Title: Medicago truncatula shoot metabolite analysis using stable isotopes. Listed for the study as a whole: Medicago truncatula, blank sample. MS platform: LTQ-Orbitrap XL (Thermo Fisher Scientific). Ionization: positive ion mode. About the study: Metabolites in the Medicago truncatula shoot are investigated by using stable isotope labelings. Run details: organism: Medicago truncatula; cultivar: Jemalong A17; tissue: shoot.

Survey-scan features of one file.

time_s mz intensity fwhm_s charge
1114 108.284 1.8e5 9 -
1114 645.261 1.7e5 6 1
1114 553.177 1.7e5 7 1
1114 401.729 1.6e5 9 2
1114 668.172 1.6e5 6 2
1114 105.018 1.4e5 9 -
1114 470.173 1.4e5 9 -
1114 305.123 1.3e5 9 -
1114 799.226 1.2e5 9 1
1114 461.093 1.2e5 6 -
1114 341.158 1.1e5 9 -
1114 719.235 1.1e5 6 2
1114 990.299 1.1e5 6 -
1114 515.125 1.1e5 7 -
1114 935.299 1.0e5 6 2
1114 450.161 1.0e5 7 -
1114 664.235 9.8e4 6 -
1115 201.557 6.4e5 12 2
1115 173.526 2.9e5 12 2
1115 503.171 2.2e5 7 2
1115 683.208 2.1e5 9 1
1115 401.479 1.9e5 6 2
1115 361.090 1.5e5 10 -
1115 202.560 1.0e5 9 -
1117 346.139 4.0e5 8 1
1117 460.239 3.3e5 9 1
1117 369.165 2.6e5 7 -
1117 281.160 1.8e5 6 -
1117 407.087 1.3e5 12 -
1117 554.226 1.2e5 8 -
1117 361.081 1.0e5 12 -
1118 155.154 5.4e5 8 1
1118 892.381 1.1e5 7 1
1118 782.380 1.0e5 7 -
1118 897.336 1.0e5 7 -
1118 344.134 9.4e4 8 -
1120 465.208 6.1e5 7 1
1120 460.253 3.5e5 9 1
1120 241.090 3.4e5 7 2
1120 463.204 2.3e5 7 -
1120 295.103 2.2e5 7 -
1120 458.249 1.4e5 9 -
1120 311.184 1.0e5 7 -
1120 439.218 9.7e4 7 -
1120 479.218 9.3e4 11 -
1122 371.159 3.7e5 9 1
1122 369.155 1.3e5 9 -
1126 406.208 3.2e5 8 1
1126 1079.267 2.9e5 10 3
1126 138.055 2.2e5 12 -
1126 411.163 1.7e5 8 1
1126 412.218 1.5e5 8 -
1126 209.117 1.4e5 8 -
1126 925.373 1.3e5 8 1
1126 926.088 9.4e4 10 -
1128 218.102 4.5e5 10 1
1128 1079.100 1.7e5 10 3
1128 925.516 1.2e5 10 1
1128 429.211 1.0e5 10 1
1130 102.034 3.9e5 60 -
1130 167.013 3.6e5 156 1
1130 125.986 2.6e5 156 -
1130 457.242 1.4e5 10 -
1130 469.196 1.0e5 8 1
1132 130.159 1.6e5 12 -
1132 367.153 1.1e5 8 -
1134 316.212 3.5e5 10 -
1134 413.756 3.1e5 8 2
1134 414.758 2.3e5 8 -
1134 300.199 1.6e5 11 2
1136 381.176 2.3e5 9 1
1136 404.982 1.4e5 7 -
1136 405.233 1.3e5 7 -
1136 404.731 1.2e5 7 -
1136 363.165 1.2e5 11 -
1136 406.165 1.0e5 27 1
1136 408.169 1.0e5 26 1
1136 403.158 9.6e4 9 -
1138 375.188 6.2e5 9 1
1138 472.177 5.2e5 9 1
1138 470.173 2.7e5 9 -
1138 275.185 1.6e5 8 -
1138 353.206 1.4e5 9 -
1138 373.183 1.3e5 9 -
1138 187.110 1.2e5 11 -
1138 370.232 1.1e5 11 -
1140 153.116 3.4e5 8 -
1140 456.221 1.9e5 8 1
1140 461.177 1.8e5 11 1
1140 239.075 1.7e5 8 -
1140 419.180 1.5e5 11 -
1140 335.134 1.1e5 17 -
1140 536.227 1.0e5 8 1
1140 459.173 1.0e5 15 -
1140 151.112 9.3e4 8 -
1143 406.208 3.1e5 11 1
1143 411.163 2.0e5 11 1
1143 209.117 1.8e5 11 1
1143 148.064 9.7e4 8 -
1145 597.171 3.2e5 9 1
1145 205.082 3.2e5 11 -
1145 516.268 2.9e5 11 1
1145 283.127 2.2e5 11 -
1145 213.162 1.6e5 11 -
1145 514.264 1.4e5 11 1
1145 184.003 1.3e5 64 -
1145 521.223 1.2e5 11 1
1147 412.218 1.6e5 8 -
1147 459.206 1.6e5 11 2
1147 400.218 1.4e5 10 1
1147 259.085 9.3e4 10 -
1147 211.158 9.2e4 11 -
1149 529.217 2.4e5 8 -
1149 527.213 1.5e5 8 -
1151 369.080 6.1e5 11 1
1151 333.166 1.9e5 10 -
1151 340.161 1.8e5 13 1
1151 311.076 1.1e5 11 -
1153 412.257 1.8e5 8 -
1153 175.148 1.6e5 8 -
1153 410.252 1.3e5 8 -
1153 417.212 9.3e4 8 -
1155 396.187 3.5e5 8 1
1155 401.142 2.0e5 8 -
1155 523.253 1.3e5 11 -
1155 525.257 1.3e5 8 -
1155 113.096 1.2e5 8 -
1157 375.188 4.0e5 9 1
1157 102.034 4.0e5 54 -
1157 376.149 3.1e5 9 -
1157 383.109 2.8e5 11 -
1157 388.255 2.2e5 11 1
1157 353.206 1.2e5 9 -
1157 400.113 1.2e5 9 -
1157 373.184 1.1e5 9 -
1157 381.105 1.1e5 9 -
1157 200.041 1.1e5 9 2
1157 398.109 1.0e5 11 -
1159 423.180 2.8e5 11 1
1159 293.117 1.1e5 9 -
1162 420.180 2.4e5 30 -
1162 445.162 2.2e5 11 -
1162 192.054 1.9e5 11 2
1162 201.060 1.4e5 11 -
1164 324.106 4.8e5 11 1
1164 326.110 3.9e5 11 1
1164 319.150 2.5e5 11 1
1164 191.052 2.4e5 11 -
1164 321.154 2.2e5 11 -
1164 529.217 2.1e5 9 1
1164 163.060 1.8e5 11 -
1164 200.058 1.8e5 11 -
1164 527.212 1.1e5 11 -
1164 140.071 1.1e5 11 -
1166 129.116 2.3e5 11 -
1166 333.166 1.9e5 11 -
1166 109.101 1.8e5 11 -
1166 338.145 1.7e5 9 -
1166 309.180 1.3e5 15 1
1168 381.176 3.2e5 9 1
1168 443.238 2.8e5 13 1
1168 214.068 2.3e5 9 -
1168 430.229 2.1e5 9 -
1168 389.181 1.6e5 11 -
1168 363.165 1.2e5 9 -
1168 421.184 1.1e5 13 -
1168 403.158 1.1e5 11 -
1168 506.193 1.0e5 9 -
1168 435.184 9.7e4 9 -
1168 460.264 9.5e4 11 -
1170 384.187 3.2e5 8 -
1170 389.142 2.5e5 10 -
1170 249.061 1.8e5 13 -
1170 367.160 1.7e5 8 -
1170 308.153 1.0e5 8 -
1170 317.123 9.7e4 8 -
1170 203.057 9.3e4 8 -
1170 339.144 9.3e4 8 1
1172 228.065 3.3e5 8 1
1172 309.118 2.3e5 8 -
1172 417.176 2.3e5 8 1
1172 439.158 2.1e5 8 -
1172 400.218 1.9e5 8 -
1172 295.086 1.8e5 8 -
1172 402.222 1.6e5 8 -
1172 248.578 1.4e5 8 -
1174 437.191 4.1e5 12 1
1174 461.177 3.1e5 12 1
1174 459.173 1.5e5 14 1
1174 456.222 1.3e5 15 -
1174 252.084 1.3e5 10 -
1174 367.139 1.3e5 10 -
1176 439.149 3.1e5 8 1
1176 289.082 1.6e5 10 -
1176 153.116 1.1e5 18 -
1178 693.314 3.7e5 6 1
1178 691.309 3.2e5 6 -
1178 456.244 2.8e5 8 -
1178 461.200 1.6e5 10 -
1178 439.218 1.3e5 8 -
